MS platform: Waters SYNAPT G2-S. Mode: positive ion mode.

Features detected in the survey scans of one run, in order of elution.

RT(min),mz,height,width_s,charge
12.75,152.118,1.5e3,15,-
12.75,171.100,1.4e3,23,-
12.75,134.071,1.3e3,18,-
12.75,103.956,1.3e3,7,-
12.75,202.109,1.2e3,17,-
12.77,688.515,5.2e3,7,-
12.77,667.425,4.7e3,23,-
12.77,228.232,3.3e3,6,-
12.77,537.291,2.8e3,13,-
12.77,698.519,2.6e3,27,-
12.77,788.520,2.6e3,25,-
12.77,761.468,2.6e3,23,1
12.77,124.087,2.3e3,23,-
12.77,190.109,2.3e3,23,-
12.77,713.493,2.2e3,6,-
12.77,677.413,2.1e3,7,-
12.77,693.486,1.9e3,12,-
12.77,115.964,1.5e3,13,-
12.77,179.129,1.4e3,12,-
12.77,175.098,1.4e3,16,-
12.77,563.303,1.2e3,16,-
12.79,568.476,2.0e3,9,-
12.79,677.476,2.0e3,14,-
12.79,848.533,1.9e3,10,-
12.79,165.991,1.3e3,15,-
12.81,251.045,6.0e3,7,-
12.81,823.123,5.1e3,6,-
12.81,861.077,3.9e3,6,-
12.82,134.014,6.8e3,5,-
12.82,600.465,6.6e3,6,1
12.82,297.045,6.4e3,6,-
12.82,326.965,6.3e3,5,-
12.82,697.522,6.1e3,18,-
12.82,252.020,5.9e3,6,-
12.82,174.040,4.8e3,5,-
12.82,359.027,4.7e3,5,-
12.82,504.306,4.6e3,7,-
12.82,291.993,4.5e3,5,-
12.82,486.202,4.3e3,4,-
12.82,135.011,4.2e3,5,-
12.82,464.311,4.1e3,7,-
12.82,260.028,3.2e3,5,-
12.82,672.524,2.6e3,15,-
12.82,417.032,1.7e3,5,-
12.82,615.057,1.2e3,13,-
12.82,282.279,1.2e3,18,-
12.85,577.368,2.5e3,12,-
12.85,562.323,2.4e3,5,-
12.85,250.023,2.4e3,5,-
12.87,707.442,5.7e3,21,1
12.87,485.379,3.3e3,10,-
12.87,668.430,2.0e3,13,-
12.87,705.385,1.8e3,13,-
12.87,677.469,1.7e3,10,-
12.87,628.498,1.7e3,16,-
12.87,481.325,1.5e3,36,-
12.87,847.524,1.4e3,16,-
12.89,828.545,4.9e3,19,1
12.89,517.370,3.0e3,4,-
12.89,495.390,2.9e3,7,-
12.89,726.545,2.6e3,6,-
12.89,637.416,2.5e3,8,-
12.89,726.566,2.4e3,9,-
12.89,619.362,2.3e3,9,-
12.89,845.528,1.9e3,22,-
12.89,677.543,1.8e3,19,-
12.89,820.524,1.8e3,6,-
12.89,833.519,1.0e3,9,-
12.90,367.257,6.1e3,12,1
12.90,473.343,5.7e3,5,-
12.90,468.387,5.4e3,5,-
12.90,451.360,5.1e3,5,-
12.90,791.475,4.8e3,18,-
12.90,374.302,3.8e3,6,-
12.90,767.543,3.7e3,20,-
12.90,619.372,3.3e3,11,-
12.90,788.512,3.2e3,26,1
12.90,810.582,2.6e3,12,-
12.90,700.525,2.2e3,12,-
12.90,717.520,2.2e3,20,-
12.90,352.320,2.1e3,7,-
12.90,713.499,2.0e3,11,-
12.90,385.345,1.7e3,37,-
12.90,390.276,1.6e3,25,-
12.90,452.281,1.6e3,24,-
12.90,875.525,1.2e3,10,-
12.92,401.265,3.6e3,5,-
12.92,725.528,3.3e3,12,-
12.92,679.445,1.9e3,12,-
12.92,195.123,1.9e3,5,-
12.92,463.397,1.9e3,7,-
12.92,367.335,1.8e3,6,-
12.92,445.291,1.8e3,5,-
12.92,450.264,1.6e3,13,-
12.92,133.087,1.6e3,5,-
12.92,733.473,1.6e3,5,-
12.92,621.159,1.4e3,12,-
12.92,411.092,1.2e3,7,-
12.92,451.157,1.1e3,7,-
12.94,718.536,5.9e3,22,1
